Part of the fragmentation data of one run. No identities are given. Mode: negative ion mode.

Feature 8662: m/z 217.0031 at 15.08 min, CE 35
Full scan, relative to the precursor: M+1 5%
# M/Z	height
55.073	5
59.014	100
131.118	4
174.992	25

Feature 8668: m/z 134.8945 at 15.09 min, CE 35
# M/Z	height
59.013	62
92.025	41
99.925	36
134.894	100

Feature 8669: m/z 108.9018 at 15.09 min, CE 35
# M/Z	height
50.060	76
67.030	100
102.875	84
106.937	89

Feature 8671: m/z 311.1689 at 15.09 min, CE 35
# M/Z	height
58.001	24
59.013	65
73.974	22
183.012	35
194.251	22
202.212	25
247.086	27
266.941	26
311.168	100

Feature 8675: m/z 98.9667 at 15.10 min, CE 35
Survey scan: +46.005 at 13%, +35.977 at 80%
# M/Z	height
55.476	29
59.013	45
60.993	100
68.099	31

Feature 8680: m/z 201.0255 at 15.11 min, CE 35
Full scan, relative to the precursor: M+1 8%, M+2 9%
# M/Z	height
59.009	16
59.014	100
65.020	16
122.946	16

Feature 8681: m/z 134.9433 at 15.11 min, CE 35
# M/Z	height
58.882	44
59.013	70
62.552	46
70.492	40
72.402	41
83.690	49
84.223	47
84.249	50
87.626	45
99.925	100

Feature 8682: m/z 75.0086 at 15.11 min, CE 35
# M/Z	height
51.143	27
58.475	31
59.096	28
63.299	29
66.046	34
69.127	32
75.008	100

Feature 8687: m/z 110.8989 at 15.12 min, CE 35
# M/Z	height
54.724	91
62.657	100
63.572	85
84.886	93

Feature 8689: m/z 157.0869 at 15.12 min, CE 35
# M/Z	height
59.014	100

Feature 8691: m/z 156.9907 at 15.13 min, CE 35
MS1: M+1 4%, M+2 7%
# M/Z	height
59.014	100

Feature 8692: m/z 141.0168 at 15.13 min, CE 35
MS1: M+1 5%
# M/Z	height
59.014	100

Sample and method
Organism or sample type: Vibrio cholerae
MS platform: Thermo Fusion Orbitrap
Study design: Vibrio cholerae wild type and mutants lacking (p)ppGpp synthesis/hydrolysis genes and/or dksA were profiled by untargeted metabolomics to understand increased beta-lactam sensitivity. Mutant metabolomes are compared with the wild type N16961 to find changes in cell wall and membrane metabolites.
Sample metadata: strain: N16961 background; material: bacterial cells; method: hilic neg
Project: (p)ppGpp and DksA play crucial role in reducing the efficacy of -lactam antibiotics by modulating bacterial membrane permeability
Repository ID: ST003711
